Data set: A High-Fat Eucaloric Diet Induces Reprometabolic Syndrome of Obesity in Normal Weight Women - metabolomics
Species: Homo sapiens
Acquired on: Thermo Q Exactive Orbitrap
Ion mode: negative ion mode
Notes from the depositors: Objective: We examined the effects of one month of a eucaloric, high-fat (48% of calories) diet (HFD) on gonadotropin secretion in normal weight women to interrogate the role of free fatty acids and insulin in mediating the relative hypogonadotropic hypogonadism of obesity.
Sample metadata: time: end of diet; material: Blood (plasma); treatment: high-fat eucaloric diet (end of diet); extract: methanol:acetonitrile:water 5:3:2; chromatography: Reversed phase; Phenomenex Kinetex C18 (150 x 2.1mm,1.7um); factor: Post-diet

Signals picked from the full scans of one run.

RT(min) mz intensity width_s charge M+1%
1.77 158.126 4.5e4 5 - -
1.77 180.077 4.3e4 5 - -
1.77 198.965 4.1e4 5 - -
1.77 243.909 3.9e4 4 - -
1.77 260.116 3.6e4 2 - -
1.78 185.118 5.5e5 4 1 13
1.78 185.097 3.5e5 2 1 14
1.78 298.943 2.5e5 1 - -
1.78 155.143 1.6e5 2 - -
1.78 257.176 1.5e5 4 - -
1.78 100.984 1.5e5 7 - -
1.78 465.250 9.8e4 2 - -
1.78 604.317 9.4e4 1 2 59
1.78 275.169 9.3e4 2 - -
1.78 511.292 8.8e4 1 - -
1.78 169.065 8.7e4 2 - -
1.78 251.096 5.9e4 2 - -
1.78 183.138 4.8e4 3 - -
1.78 186.055 4.0e5 2 - -
1.78 199.134 2.7e5 6 1 11
1.78 246.905 2.0e5 1 - -
1.78 244.908 1.9e5 2 - -
1.78 142.065 1.6e5 1 - -
1.78 173.957 1.4e5 9 - -
1.78 245.130 1.3e5 1 - -
1.78 464.302 1.2e5 1 - -
1.78 145.101 9.7e4 2 - -
1.78 435.146 9.1e4 1 - -
1.78 283.192 8.4e4 2 - -
1.78 229.087 7.8e4 2 - -
1.78 371.190 7.4e4 1 - -
1.78 163.967 7.1e4 9 - -
1.78 248.902 5.7e4 1 - -
1.78 235.046 4.9e4 3 - -
1.78 313.078 4.5e4 2 - -
1.78 188.939 3.7e4 4 - -
1.78 154.883 3.2e4 7 - -
1.79 230.955 7.7e4 8 - -
1.79 446.292 7.6e4 1 - -
1.79 211.134 7.0e4 9 - -
1.79 333.211 6.6e4 1 - -
1.79 126.055 4.8e4 8 - -
1.79 142.982 4.2e4 7 - -
1.80 507.224 3.0e5 2 1 25
1.80 227.041 2.4e5 3 - -
1.80 253.108 2.3e5 2 2 39
1.80 218.950 1.6e5 9 - -
1.80 167.019 1.5e5 4 - -
1.80 96.976 1.2e5 5 - -
1.80 213.025 1.2e5 3 - -
1.80 362.970 1.1e5 1 - -
1.80 156.920 1.1e5 8 - -
1.80 289.185 1.0e5 2 - -
1.80 148.039 9.4e4 2 - -
1.80 318.980 7.6e4 1 - -
1.80 197.154 5.6e4 2 - -
1.80 413.219 4.0e4 1 - -
1.80 133.059 3.0e4 3 - -
1.80 213.149 1.9e5 4 - -
1.80 169.159 1.8e5 2 - -
1.80 498.291 1.7e5 1 - -
1.80 399.222 1.6e5 1 - -
1.80 269.132 1.5e5 1 - -
1.80 282.208 1.4e5 2 - -
1.80 159.084 1.3e5 4 - -
1.80 190.954 1.1e5 7 - -
1.80 132.044 8.4e4 1 - -
1.80 249.153 7.9e4 2 - -
1.80 347.226 7.7e4 1 - -
1.80 178.902 6.8e4 6 - -
1.80 294.620 6.0e4 1 - -
1.80 269.176 4.3e4 3 - -
1.80 162.055 3.8e4 2 - -
1.80 119.060 3.8e4 3 - -
1.80 395.207 3.5e4 1 - -
1.80 293.176 3.4e4 1 - -
1.80 223.020 2.9e4 3 - -
1.81 76.968 3.1e5 5 - -
1.81 395.190 2.4e5 2 - -
1.81 235.101 2.2e5 4 - -
1.81 227.165 1.6e5 4 - -
1.81 183.175 1.1e5 4 - -
1.81 195.041 1.1e5 3 - -
1.81 206.897 9.8e4 8 - -
1.81 533.240 5.8e4 4 - -
1.81 219.088 5.5e4 4 - -
1.81 211.170 5.2e4 3 - -
1.81 255.073 4.1e4 2 - -
1.81 192.082 2.9e4 1 - -
1.81 201.149 4.8e5 3 1 11
1.81 89.023 3.3e5 23 - -
1.81 157.068 3.0e5 4 1 16
1.81 447.135 2.3e5 2 - -
1.81 95.979 1.9e5 8 - -
1.81 412.967 1.6e5 2 - -
1.81 229.181 1.5e5 2 - -
1.81 96.976 1.3e5 3 - -
1.81 143.070 1.2e5 25 - -
1.81 221.085 1.2e5 3 - -
1.81 138.909 1.1e5 8 - -
